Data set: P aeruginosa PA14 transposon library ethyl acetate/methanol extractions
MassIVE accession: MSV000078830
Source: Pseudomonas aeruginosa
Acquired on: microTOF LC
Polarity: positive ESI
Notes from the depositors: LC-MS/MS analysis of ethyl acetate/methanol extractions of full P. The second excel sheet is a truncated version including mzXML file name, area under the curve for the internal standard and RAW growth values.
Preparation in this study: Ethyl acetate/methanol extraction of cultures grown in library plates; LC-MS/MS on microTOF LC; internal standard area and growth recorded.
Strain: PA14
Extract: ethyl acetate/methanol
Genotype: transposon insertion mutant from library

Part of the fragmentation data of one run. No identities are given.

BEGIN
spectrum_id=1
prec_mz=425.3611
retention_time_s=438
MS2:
(294.2083; 52)
(348.3029; 41)
(385.3059; 41)
(423.4678; 41)
(425.3570; 1000)
END

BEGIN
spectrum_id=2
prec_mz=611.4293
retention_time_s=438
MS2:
(175.0362; 70)
(184.1068; 121)
(212.1080; 114)
(268.1668; 110)
(269.2535; 92)
(329.2630; 88)
(336.9177; 92)
(371.2477; 81)
(418.1199; 114)
(441.3075; 95)
(503.3644; 88)
(609.3455; 70)
(611.4300; 1000)
END

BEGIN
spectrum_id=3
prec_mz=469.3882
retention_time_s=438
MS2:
(116.0523; 41)
(172.1129; 221)
(173.1227; 43)
(208.0797; 43)
(270.2558; 58)
(297.0248; 35)
(329.1589; 35)
(427.2979; 55)
(429.3103; 52)
(430.3201; 41)
(467.2677; 43)
(467.3780; 32)
(467.5368; 55)
(469.3837; 1000)
END

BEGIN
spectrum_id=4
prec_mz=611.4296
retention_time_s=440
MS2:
(138.8288; 54)
(224.9025; 62)
(268.9612; 73)
(273.0326; 73)
(311.2197; 57)
(340.3199; 73)
(365.3035; 68)
(381.3380; 68)
(423.3506; 70)
(441.2751; 60)
(495.3886; 57)
(513.4836; 100)
(568.3478; 65)
(611.4298; 1000)
END

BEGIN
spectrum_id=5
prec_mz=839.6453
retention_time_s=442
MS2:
(226.9521; 52)
(286.1727; 29)
(295.1835; 49)
(315.1463; 40)
(400.3385; 29)
(420.3249; 31)
(421.3257; 1000)
(422.3293; 243)
(423.3354; 191)
(441.2926; 857)
(442.2952; 170)
(443.3086; 109)
(706.8497; 35)
(816.2797; 33)
END

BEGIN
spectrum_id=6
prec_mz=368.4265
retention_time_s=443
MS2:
(159.0982; 47)
(252.1805; 47)
(296.1242; 42)
(324.3046; 72)
(325.3301; 42)
(361.1233; 66)
(368.4273; 1000)
END

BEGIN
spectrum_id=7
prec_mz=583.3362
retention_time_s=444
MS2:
(154.0575; 29)
(172.1135; 20)
(177.0487; 17)
(255.2160; 19)
(263.0656; 13)
(275.1210; 15)
(302.1656; 15)
(309.2089; 13)
(321.1700; 15)
(536.4240; 29)
(553.4160; 27)
(580.5675; 15)
(581.4387; 15)
(583.3282; 1000)
END

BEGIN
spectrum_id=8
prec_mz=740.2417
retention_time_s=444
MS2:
(347.0308; 92)
(365.0341; 99)
(375.0212; 138)
(399.0877; 80)
(415.1015; 110)
(431.0731; 161)
(432.0890; 112)
(433.0988; 142)
(449.0930; 249)
(452.0976; 84)
(699.2128; 1000)
(700.2239; 365)
(701.2028; 359)
(702.2076; 97)
END

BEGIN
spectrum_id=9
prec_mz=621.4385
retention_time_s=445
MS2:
(178.1615; 32)
(193.1580; 37)
(200.1297; 31)
(227.9614; 46)
(327.2298; 45)
(436.3793; 44)
(495.2924; 56)
(496.2951; 36)
(579.3702; 42)
(583.3290; 891)
(584.3337; 196)
(590.3457; 41)
(619.3610; 61)
(621.4335; 1000)
END

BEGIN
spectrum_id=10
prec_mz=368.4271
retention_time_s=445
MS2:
(88.0711; 40)
(175.0612; 42)
(284.2949; 34)
(324.3277; 116)
(368.4216; 1000)
END

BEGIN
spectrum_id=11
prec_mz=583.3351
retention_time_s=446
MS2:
(123.0942; 31)
(166.0139; 27)
(243.9585; 42)
(297.2003; 29)
(438.7798; 33)
(441.2241; 47)
(443.2105; 25)
(497.2881; 115)
(498.2813; 125)
(515.4484; 29)
(539.3219; 73)
(540.3207; 42)
(581.3759; 38)
(583.3296; 1000)
END

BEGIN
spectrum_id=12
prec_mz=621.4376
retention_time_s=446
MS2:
(205.1568; 39)
(216.9250; 33)
(235.1390; 40)
(295.1819; 40)
(296.1464; 40)
(327.2532; 36)
(349.2430; 34)
(376.2010; 39)
(483.3824; 33)
(495.2969; 46)
(578.3432; 34)
(583.3300; 563)
(619.3633; 53)
(621.4326; 1000)
END

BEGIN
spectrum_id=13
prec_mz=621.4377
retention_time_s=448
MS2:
(159.0664; 32)
(286.1840; 31)
(295.1817; 49)
(369.1506; 30)
(403.1116; 36)
(439.6888; 43)
(446.7878; 41)
(495.2897; 52)
(496.2895; 46)
(497.3049; 32)
(583.3312; 176)
(584.4006; 42)
(600.5193; 41)
(621.4348; 1000)
END

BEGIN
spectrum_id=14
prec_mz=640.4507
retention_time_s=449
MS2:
(122.0992; 98)
(171.0034; 83)
(173.0685; 78)
(228.1448; 73)
(251.1192; 95)
(259.9018; 80)
(309.2881; 93)
(310.2866; 146)
(599.3359; 224)
(600.3252; 126)
(601.3350; 83)
(637.4471; 75)
(638.6414; 108)
(640.4441; 1000)
END

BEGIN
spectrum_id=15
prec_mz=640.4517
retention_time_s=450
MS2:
(170.0380; 80)
(270.1854; 83)
(281.2453; 101)
(286.1949; 83)
(331.2209; 77)
(443.2784; 96)
(495.2461; 85)
(496.2538; 83)
(514.2344; 75)
(575.4200; 88)
(583.4139; 91)
(599.3207; 323)
(601.3116; 112)
(640.4496; 1000)
END

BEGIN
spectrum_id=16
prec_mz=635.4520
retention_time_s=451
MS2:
(111.0430; 32)
(158.9742; 33)
(173.0686; 31)
(226.9501; 155)
(245.7543; 39)
(287.1663; 37)
(509.3102; 77)
(579.0649; 61)
(580.2773; 33)
(595.3850; 59)
(618.1893; 58)
(631.6378; 33)
(633.5616; 46)
(635.4504; 1000)
END

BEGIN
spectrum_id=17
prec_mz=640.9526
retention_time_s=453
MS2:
(255.2357; 88)
(283.2801; 76)
(342.3687; 108)
(391.1714; 100)
(391.3354; 128)
(419.2419; 135)
(437.2997; 76)
(487.1794; 84)
(599.4422; 76)
(636.4754; 76)
(637.4565; 263)
(638.4518; 139)
(639.4077; 96)
(640.9503; 1000)
END

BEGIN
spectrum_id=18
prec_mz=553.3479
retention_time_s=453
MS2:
(174.0595; 42)
(256.1340; 45)
(315.2241; 47)
(421.2280; 50)
(441.2182; 149)
(442.2301; 45)
(477.2971; 60)
(497.2799; 1000)
(498.2796; 312)
(499.2747; 59)
(515.2756; 45)
(516.2890; 50)
(550.6251; 67)
(551.4431; 53)
END

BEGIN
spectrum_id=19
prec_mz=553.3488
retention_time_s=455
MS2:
(130.1664; 77)
(139.1371; 87)
(215.1271; 60)
(377.2789; 53)
(385.1444; 89)
(441.2024; 203)
(442.2260; 140)
(472.3673; 72)
(487.7998; 63)
(497.2749; 1000)
(498.2818; 140)
(532.3450; 77)
(550.6186; 60)
(551.0370; 109)
END

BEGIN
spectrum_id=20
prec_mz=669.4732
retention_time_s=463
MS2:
(161.1071; 60)
(195.0770; 68)
(257.1454; 88)
(272.2117; 75)
(294.9419; 57)
(415.2452; 70)
(452.2486; 115)
(537.3978; 275)
(629.4138; 70)
(659.8372; 112)
(665.4653; 73)
(666.3478; 57)
(667.3659; 100)
(669.4721; 1000)
END

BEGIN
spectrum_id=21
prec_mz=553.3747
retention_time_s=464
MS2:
(165.8174; 67)
(190.1673; 56)
(263.1804; 54)
(268.1779; 49)
(270.1858; 47)
(281.1923; 47)
(313.1842; 1000)
(314.1831; 109)
(316.1873; 51)
(342.1216; 54)
(439.3021; 56)
(536.3967; 60)
(550.6382; 112)
(551.3659; 60)
END

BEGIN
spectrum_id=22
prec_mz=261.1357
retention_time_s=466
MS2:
(106.0427; 142)
(133.0469; 119)
(146.0643; 108)
(147.0659; 188)
(175.0614; 1000)
(188.0804; 85)
(189.0855; 88)
END

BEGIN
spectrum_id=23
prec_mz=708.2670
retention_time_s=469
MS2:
(299.0241; 90)
(315.0360; 60)
(333.0500; 84)
(383.0830; 91)
(385.0911; 47)
(415.1145; 69)
(433.1126; 122)
(595.1434; 71)
(651.2036; 81)
(652.1988; 60)
(667.2369; 1000)
(668.2385; 344)
(669.2348; 394)
(670.2289; 92)
END

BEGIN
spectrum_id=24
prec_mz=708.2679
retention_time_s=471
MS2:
(255.1157; 92)
(299.0277; 153)
(317.0376; 142)
(333.0545; 92)
(417.1073; 97)
(595.1486; 94)
(651.2188; 148)
(652.2114; 97)
(653.2078; 217)
(667.2375; 1000)
(668.2386; 381)
(669.2355; 315)
(670.2462; 143)
(685.2609; 94)
END

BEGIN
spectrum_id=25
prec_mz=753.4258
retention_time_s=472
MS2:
(88.1135; 82)
(158.9625; 99)
(226.9341; 62)
(246.9657; 65)
(274.0136; 95)
(290.1997; 65)
(363.0417; 77)
(374.3014; 90)
(667.2416; 65)
(668.2445; 67)
(669.2286; 169)
(685.4386; 1000)
(686.4453; 443)
(687.2498; 65)
END

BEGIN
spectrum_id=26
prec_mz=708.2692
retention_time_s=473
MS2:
(333.0631; 136)
(335.0348; 126)
(383.0848; 95)
(401.1305; 111)
(415.1113; 128)
(433.1127; 113)
(651.2134; 106)
(652.2136; 98)
(653.2047; 111)
(667.2408; 1000)
(668.2452; 427)
(669.2458; 622)
(670.2299; 162)
(685.2485; 103)
END

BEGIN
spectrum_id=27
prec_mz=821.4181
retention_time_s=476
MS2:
(146.0872; 64)
(158.0947; 69)
(160.0743; 62)
(160.1549; 69)
(161.1079; 553)
(162.1180; 46)
(278.0817; 69)
(488.3238; 50)
(531.3927; 50)
(615.4240; 44)
(685.4421; 1000)
(686.4425; 461)
(687.4733; 79)
(688.5392; 54)
END

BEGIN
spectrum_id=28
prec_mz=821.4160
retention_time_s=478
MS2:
(156.1411; 88)
(157.0882; 74)
(158.0964; 101)
(158.9632; 77)
(160.1145; 77)
(161.1065; 870)
(162.1201; 48)
(298.9309; 50)
(589.0670; 66)
(685.4379; 1000)
(686.4616; 159)
(687.4693; 69)
(727.4770; 56)
END

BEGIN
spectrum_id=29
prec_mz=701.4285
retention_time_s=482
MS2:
(119.0827; 121)
(158.9620; 282)
(184.1073; 121)
(226.9533; 1000)
(247.0455; 91)
(263.1082; 114)
(302.1448; 107)
(317.2084; 117)
(430.9169; 111)
(589.3032; 215)
(647.4360; 104)
(671.3782; 107)
(698.4862; 171)
(701.4246; 111)
END

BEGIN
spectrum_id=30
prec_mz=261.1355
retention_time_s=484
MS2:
(146.0599; 323)
(175.0580; 1000)
(187.0600; 208)
(188.0726; 625)
(202.0835; 292)
(226.1284; 385)
(261.1357; 750)
END
